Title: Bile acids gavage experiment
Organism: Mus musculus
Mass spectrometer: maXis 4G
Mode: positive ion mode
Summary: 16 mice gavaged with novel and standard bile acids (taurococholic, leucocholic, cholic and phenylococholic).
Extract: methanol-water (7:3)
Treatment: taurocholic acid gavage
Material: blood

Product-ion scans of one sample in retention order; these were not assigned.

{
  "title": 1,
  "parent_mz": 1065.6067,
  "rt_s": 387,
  "mz": [104.1107,155.0112,184.0762,287.2389,369.1955,483.2550,502.3394,520.3381,521.3454,522.2878,522.3388,534.3602,542.3181,543.3115,544.3347,545.3417,546.2827,566.3212,569.2669,570.3446,590.3059,591.3217,592.3137,962.4766,1061.6891,1062.6414,1063.6625],
  "y": [243,56,174,56,31,76,56,999,440,37,80,42,335,72,500,152,44,62,41,34,47,65,38,55,57,46,82]
}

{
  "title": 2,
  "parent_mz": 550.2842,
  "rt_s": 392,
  "mz": [98.9893,105.0719,119.0887,133.1027,136.0171,150.0152,155.0112,162.1027,177.1669,184.0768,185.0766,186.0809,189.1277,189.1661,208.0406,225.0761,283.9871,287.2418,361.1954,362.2787,363.2862,367.8306,387.2950,451.3657,508.2479],
  "y": [104,46,58,51,76,46,52,47,50,999,150,82,92,50,47,50,57,65,55,77,85,47,110,46,121]
}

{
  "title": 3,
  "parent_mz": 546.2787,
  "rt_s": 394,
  "mz": [86.1015,88.0452,93.0736,95.0914,98.9879,104.1110,105.0743,106.0545,107.0892,121.1069,125.0024,133.1044,134.1070,137.0981,145.1053,147.1188,155.0176,157.1020,173.0235,173.1334,184.0742,185.0758,186.1357,187.1499,189.1633,203.1801,242.0432,269.2242,361.2717,362.2784,363.2867,374.2679,458.2267,505.2422,526.3333,544.3480],
  "y": [38,31,13,15,23,119,40,42,21,15,50,33,19,18,25,17,29,17,103,13,999,71,18,20,20,36,14,18,61,25,26,17,14,16,13,18]
}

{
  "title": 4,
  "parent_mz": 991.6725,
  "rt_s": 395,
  "mz": [104.1108,184.0740,478.3261,496.3363,497.3399,498.3430,510.3529,599.4370,991.6705],
  "y": [49,49,29,999,263,46,16,27,304]
}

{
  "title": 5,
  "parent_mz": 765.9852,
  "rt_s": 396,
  "mz": [104.1110,105.1130,106.1185,459.2454,460.2515,496.2941,496.3369,518.3188,519.3210,520.3243,599.4314],
  "y": [181,19,16,98,30,12,72,999,257,56,24]
}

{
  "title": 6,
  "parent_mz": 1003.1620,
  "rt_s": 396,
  "mz": [104.1100,454.2956,478.3308,496.3384,497.3398,498.3342,518.2074,518.3193,519.3354,546.3561,599.2615,991.5356,991.5938,991.6665,992.6769,993.6719,994.6843,994.7165],
  "y": [118,18,22,999,304,85,22,312,75,39,18,19,56,331,182,84,31,39]
}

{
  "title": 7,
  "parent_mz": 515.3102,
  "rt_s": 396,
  "mz": [86.1016,104.1110,146.9839,313.2726,459.2445,460.2506,478.3285],
  "y": [23,429,70,72,999,66,29]
}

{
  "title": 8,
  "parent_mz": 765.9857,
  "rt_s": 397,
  "mz": [104.1115,105.1112,146.9860,147.0928,184.0735,359.0343,459.2453,496.3349,518.3194,519.3234,520.3318,568.3304,663.2935],
  "y": [339,33,20,17,51,20,131,62,999,224,48,23,15]
}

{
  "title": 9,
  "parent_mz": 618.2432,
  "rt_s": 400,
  "mz": [102.0928,104.1090,140.0644,146.9847,165.0883,184.0788,226.0130,254.9397,270.9660,305.9783,334.0293,337.2643,359.2472,373.9733,395.9653,444.1172,465.2807,475.9860,477.9650,484.2451,502.2442,505.1519,524.8232,540.0021,548.2665,557.1786,558.0222,616.1740],
  "y": [340,390,330,285,410,999,485,320,395,559,355,400,335,290,360,310,375,315,430,425,519,385,350,809,320,549,475,624]
}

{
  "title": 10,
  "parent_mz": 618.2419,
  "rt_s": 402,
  "mz": [104.1120,128.0369,128.0647,135.0064,184.0758,233.0798,298.0207,306.9752,346.0208,347.1416,455.9908,477.9863,504.2921,520.2535,540.0009,557.1747,616.1593],
  "y": [676,323,405,294,478,290,309,454,352,323,299,294,367,285,999,285,594]
}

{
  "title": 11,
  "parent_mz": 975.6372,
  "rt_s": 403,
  "mz": [104.1092,105.1162,140.0694,184.0739,227.1022,458.1801,485.2467,486.2873,496.3366,497.3466,518.3187,520.3552,524.2615,544.3348,545.3326,973.3327],
  "y": [127,58,66,96,69,58,66,51,999,218,219,66,50,154,56,50]
}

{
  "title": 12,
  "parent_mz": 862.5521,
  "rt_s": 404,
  "mz": [104.1103,184.0768,217.1206,239.1430,313.2784,370.9299,459.2260,485.1180,485.2582,486.2641,518.3254,523.3486,542.3384,543.3058,544.3332,545.3379,546.3411,547.3240,603.3375],
  "y": [332,65,34,33,36,32,38,38,201,66,71,32,35,57,999,191,64,40,35]
}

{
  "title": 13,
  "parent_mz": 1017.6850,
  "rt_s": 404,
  "mz": [104.1087,184.0728,208.2029,325.2713,358.1692,485.2502,496.2662,496.3378,497.3381,504.3417,518.3190,519.3221,522.3488,523.3490,524.3563,540.3146,544.3287,545.3358,625.4680,906.5557,1017.6816],
  "y": [236,200,56,69,65,73,65,768,282,81,319,93,999,216,55,57,349,78,78,69,439]
}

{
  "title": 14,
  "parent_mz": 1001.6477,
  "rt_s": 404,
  "mz": [104.1097,184.0645,185.0761,226.0146,271.0887,391.2479,421.3445,482.3607,483.3596,518.3276,522.3523,523.3575,524.3670,544.3335,545.3355,642.2025,654.3265],
  "y": [175,53,37,42,31,33,31,156,96,58,999,244,67,321,75,32,31]
}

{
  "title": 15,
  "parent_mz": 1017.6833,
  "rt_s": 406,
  "mz": [104.1092,184.0728,299.1023,485.2624,496.3381,497.3383,518.3127,522.3582,523.3586,524.3531,544.3365,545.3340,550.2296,618.2822,1017.6914],
  "y": [725,285,62,125,999,285,72,842,255,73,695,112,55,58,300]
}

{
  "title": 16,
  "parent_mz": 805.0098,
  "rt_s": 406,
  "mz": [86.1013,104.1103,137.0647,184.0724,277.2148,485.2606,522.3521,523.3563,542.3236,544.3339,545.3376,546.3364,569.3403,604.2778],
  "y": [83,362,43,74,42,123,114,46,40,999,259,70,61,44]
}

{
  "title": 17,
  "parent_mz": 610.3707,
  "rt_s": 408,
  "mz": [86.1030,104.1099,123.0502,140.0700,166.0632,184.0745,185.0850,191.1754,218.0897,283.0125,337.2406,340.8213,443.2469,462.2678,463.1001,478.2575,485.2627,544.3424],
  "y": [100,87,47,53,41,999,107,42,45,49,41,42,42,64,57,49,146,110]
}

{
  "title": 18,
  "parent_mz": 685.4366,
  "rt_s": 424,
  "mz": [107.0595,122.0377,175.0357,184.0728,195.1002,206.9108,225.1096,260.9548,265.0064,343.2179,347.1765,348.9909,365.1357,365.2038,366.1431,366.2104,367.2157,439.1726,683.5513],
  "y": [24,27,23,33,33,27,40,23,33,56,43,25,117,999,53,107,123,23,35]
}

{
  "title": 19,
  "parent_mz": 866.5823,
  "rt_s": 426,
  "mz": [135.0038,146.9815,184.0743,191.1338,196.0754,199.1349,253.1081,279.2416,365.1990,487.2780,488.2753,489.2811,544.3427,546.3510,547.3593,548.3542,550.1974,653.1663,708.4698],
  "y": [104,76,140,32,40,33,32,31,32,368,95,41,105,999,438,65,32,37,33]
}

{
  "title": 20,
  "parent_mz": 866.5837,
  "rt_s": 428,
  "mz": [104.1116,123.0861,146.9845,168.0738,184.0744,237.1281,245.1134,309.1719,365.2049,455.2269,487.2757,488.2809,544.3333,545.3474,546.3513,547.3578,548.3618,808.4863],
  "y": [84,45,167,42,44,51,47,49,53,46,189,77,56,41,999,227,60,44]
}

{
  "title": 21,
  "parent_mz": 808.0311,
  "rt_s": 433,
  "mz": [104.1106,105.1109,184.0756,191.1204,487.2827,488.2825,524.3764,546.3501,547.3539,548.3599,549.3574,627.5223,672.8958,805.5392],
  "y": [130,11,71,11,91,33,33,999,327,67,26,18,11,19]
}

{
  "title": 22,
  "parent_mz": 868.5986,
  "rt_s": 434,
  "mz": [86.1039,104.1110,105.1121,146.9842,184.0750,186.0923,487.2767,488.2828,489.2886,524.3686,524.8255,546.3508,547.3549,548.3602,549.3448],
  "y": [27,281,48,17,28,14,246,81,26,38,15,999,340,66,16]
}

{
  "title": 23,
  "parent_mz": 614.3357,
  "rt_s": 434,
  "mz": [104.1120,125.0280,146.9798,184.0744,198.9742,247.0370,462.2640,465.2214,487.2773,488.2792,489.2784,509.2504,546.3547,547.3666],
  "y": [484,41,106,52,45,50,62,66,999,206,64,40,516,71]
}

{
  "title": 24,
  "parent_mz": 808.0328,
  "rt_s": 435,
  "mz": [86.1001,96.8566,104.1111,105.1167,184.0481,184.0766,413.7639,422.8992,487.2795,513.3148,524.3788,546.3498,546.4645,547.3548,548.3524,549.3583,563.9772,627.4610,627.5164,804.5544,805.5132],
  "y": [13,13,131,16,11,155,15,15,94,11,21,999,12,395,56,18,14,12,14,19,12]
}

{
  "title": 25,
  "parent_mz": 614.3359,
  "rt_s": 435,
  "mz": [99.0482,104.1117,146.9812,173.0314,184.0689,236.0994,242.2019,261.0950,262.0773,295.1593,337.2425,339.2965,341.3077,443.2546,479.2896,480.2665,485.1976,486.9759,487.1767,487.2786,488.2816,546.3499,547.3600,548.3572],
  "y": [53,470,187,38,47,40,55,38,49,39,44,44,74,92,44,80,41,43,45,999,377,256,118,65]
}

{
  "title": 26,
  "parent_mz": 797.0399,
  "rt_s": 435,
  "mz": [104.1108,139.0823,181.0869,184.0764,475.1315,487.2771,488.3033,524.3038,524.3691,525.3704,526.3785,538.5229,546.2662,546.3503,547.3552,548.3577,617.2791],
  "y": [182,36,30,74,33,66,30,34,822,256,34,28,29,999,212,38,29]
}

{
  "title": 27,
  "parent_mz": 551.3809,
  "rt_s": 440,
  "mz": [86.1047,95.0943,104.1112,105.1114,125.0010,135.0087,143.0610,148.0036,184.0733,185.0756,197.0814,236.9266,298.9780,299.8185,342.3035,398.9691,461.2514,489.2835,506.3268,551.3793],
  "y": [62,44,125,29,80,70,30,33,999,132,31,31,35,28,67,40,46,32,28,32]
}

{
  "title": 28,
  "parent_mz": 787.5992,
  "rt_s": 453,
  "mz": [104.1130,133.0895,135.0083,141.1292,184.0394,184.0741,185.0774,186.0792,199.1522,319.9113,357.0054,411.1995,443.2676,446.9066,563.0757,568.9706,605.5572,621.2812,785.5730,787.5900],
  "y": [30,25,36,23,21,999,214,21,22,23,20,21,23,23,21,23,20,22,40,42]
}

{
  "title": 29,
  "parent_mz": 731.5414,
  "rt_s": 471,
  "mz": [86.1051,89.0691,119.1042,125.0016,126.0612,134.9841,147.1024,184.0157,184.0741,185.0830,235.1519,250.1200,344.2904,355.1676,361.1503,377.1931,377.2637,378.2059,378.2659,379.2672,381.2452,387.1872,427.2625,479.3449,547.3536],
  "y": [35,26,19,33,19,24,21,26,934,102,17,21,21,21,20,33,999,18,221,43,40,17,17,18,27]
}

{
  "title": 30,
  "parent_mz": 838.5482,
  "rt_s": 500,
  "mz": [86.0895,86.1033,117.0927,123.0462,133.0889,137.0556,145.0999,147.0991,148.1259,155.0624,161.1189,173.1207,174.0342,184.0731,185.0779,186.0916,191.1214,207.9954,218.1149,221.1169,231.0575,232.0641,246.0784,263.2277,304.9759,361.2783,489.3003,570.8083,651.5233,655.5421,767.4073,836.6301,838.5535],
  "y": [62,60,63,62,64,52,67,119,60,77,60,81,56,999,126,54,75,98,52,75,52,57,79,63,59,64,84,55,82,87,57,73,59]
}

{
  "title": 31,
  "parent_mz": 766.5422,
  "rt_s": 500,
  "mz": [83.0945,91.0596,104.0790,107.0920,115.0806,117.0931,133.0889,135.0050,138.0599,146.9840,147.1070,173.1256,177.1015,177.1200,180.1076,184.0736,185.0770,191.1335,196.1257,235.1474,253.0983,341.3020,393.1920,435.2575,440.2256,549.2966],
  "y": [80,55,55,59,71,54,205,84,62,65,65,62,64,71,72,999,194,82,53,143,83,58,53,63,79,61]
}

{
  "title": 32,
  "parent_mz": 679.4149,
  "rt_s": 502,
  "mz": [116.9995,123.0854,135.0075,149.0234,177.1597,184.0744,185.0762,198.9802,235.1565,245.1969,263.1571,277.1762,321.1562,323.1423,325.2083,325.2762,335.1437,367.1616,394.2012,401.2745,530.3057,676.3060,677.3947,679.4173],
  "y": [39,38,42,38,38,999,61,46,40,39,38,39,37,36,175,47,37,42,48,37,41,43,116,440]
}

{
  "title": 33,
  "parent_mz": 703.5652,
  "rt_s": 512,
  "mz": [103.0805,107.0689,133.0878,133.1059,135.0084,155.0119,158.9705,175.1022,177.1102,177.1653,184.0744,185.0835,191.1263,206.1444,250.1926,254.0287,276.9340,279.2667,296.9858,339.2856,341.3204,385.2284,401.2696,419.3409],
  "y": [64,54,62,53,111,59,55,54,63,62,999,129,95,63,60,64,56,61,63,94,60,70,73,52]
}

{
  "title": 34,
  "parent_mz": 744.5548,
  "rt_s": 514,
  "mz": [89.0646,103.0762,113.1370,119.0986,131.0766,133.0878,135.0054,142.9368,155.0152,161.1154,162.0496,172.9917,178.1106,184.0747,191.1302,205.1530,209.1204,219.1515,247.0170,247.2380,285.1693,594.7896,603.4855,603.5320,604.5330,605.5487,669.4021],
  "y": [111,66,53,70,99,139,87,78,80,60,57,64,62,999,146,60,52,75,86,53,70,63,81,263,141,124,60]
}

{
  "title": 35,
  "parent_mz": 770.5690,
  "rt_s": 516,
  "mz": [89.0593,116.1203,122.0586,133.0905,135.0051,146.9859,159.1398,161.1212,165.0575,177.1136,184.0733,187.1485,191.1296,195.0029,204.0792,213.0961,221.1436,243.1301,243.1770,249.1687,267.1932,270.9788,293.2020,323.2024,364.9325,379.1652,385.2493,389.3011,464.3110,503.3561,586.5421,628.5374,629.5402,630.5643,631.5651,695.4495],
  "y": [81,54,49,192,70,77,65,79,59,100,999,51,106,48,51,53,104,48,72,61,54,48,53,47,51,56,52,49,88,59,56,66,86,89,55,48]
}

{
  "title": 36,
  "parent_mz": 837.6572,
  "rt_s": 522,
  "mz": [129.0982,133.0873,135.0103,145.1262,146.9645,147.1022,148.9914,167.1676,173.0938,177.1121,184.0746,185.0759,191.1268,205.1410,207.9683,207.9980,213.1093,221.2269,237.1281,270.9781,289.9924,313.2833,497.7834,508.9553,652.5883,653.6045,655.5670,657.1829,698.5058,776.5671,777.5727,778.5835,783.5720,834.5999,835.5796,835.6677],
  "y": [55,134,44,90,70,63,47,45,53,60,999,169,118,80,54,118,53,44,54,51,46,51,51,43,47,44,99,44,42,69,53,56,42,57,56,50]
}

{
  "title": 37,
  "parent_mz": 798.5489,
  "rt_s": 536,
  "mz": [87.0486,89.0634,101.0666,120.9659,127.1553,129.0916,133.0899,135.0087,145.0907,145.1214,147.1081,159.1444,161.1149,163.1375,169.0860,175.1477,177.1148,181.0832,181.1210,184.0738,191.1283,193.1339,203.1613,205.1031,221.1753,233.1794,235.1287,235.1546,283.1960,301.1627,309.1893,314.9973,351.1393,499.2454,599.5231,684.8223],
  "y": [140,188,61,72,69,82,165,113,55,133,166,88,56,56,169,67,197,68,61,999,127,82,55,73,57,69,64,111,66,57,62,82,65,57,62,60]
}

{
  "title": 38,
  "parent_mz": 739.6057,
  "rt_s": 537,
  "mz": [89.0651,94.0713,123.0814,133.0910,135.0101,146.9824,147.1052,161.1206,177.1169,178.1187,184.0761,185.0759,186.0833,187.0909,191.1280,213.1097,246.1503,266.1902,276.1818,284.1441,314.9984,322.2371,350.8847,381.1978,381.2531,381.2964,382.3030,383.3039,395.2028,424.3271,455.3068,461.2749,463.2985,607.3572,735.5889,736.3956],
  "y": [25,22,21,24,27,38,33,23,22,21,288,92,44,25,25,32,25,22,22,21,27,22,27,22,30,999,234,62,29,23,21,34,27,23,25,22]
}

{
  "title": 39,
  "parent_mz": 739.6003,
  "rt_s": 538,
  "mz": [95.0535,97.0655,103.0711,131.1164,133.0876,134.0914,135.0127,147.0750,147.1041,148.1063,161.1304,175.1126,177.1154,184.0738,185.0779,186.0807,205.1472,231.1571,237.1080,239.1201,271.1623,271.9883,315.0043,329.2043,330.1964,343.7105,381.1447,381.2413,381.2968,382.2971,383.1735,385.2235,417.2384,560.8601,651.4237,704.5134],
  "y": [45,35,36,33,110,33,44,32,103,35,34,33,77,612,83,82,102,42,74,38,33,33,33,36,58,45,33,36,999,219,33,35,41,40,51,35]
}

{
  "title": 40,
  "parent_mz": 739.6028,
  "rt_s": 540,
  "mz": [101.0583,103.0748,107.1468,115.1146,120.9700,123.0410,129.1019,133.0893,135.0066,147.1033,153.0657,184.0742,185.0812,186.0762,191.1288,199.0905,200.9550,225.1120,233.1424,237.1693,244.9731,247.1262,265.1689,345.1936,368.1754,375.2531,379.2794,381.2928,382.3049,385.2104,393.2028,409.2644,412.2723,447.2511,463.2929,475.2879],
  "y": [77,115,86,93,59,55,94,146,87,212,63,999,170,93,368,98,70,66,57,63,104,77,59,78,60,71,63,579,114,65,60,65,72,79,61,79]
}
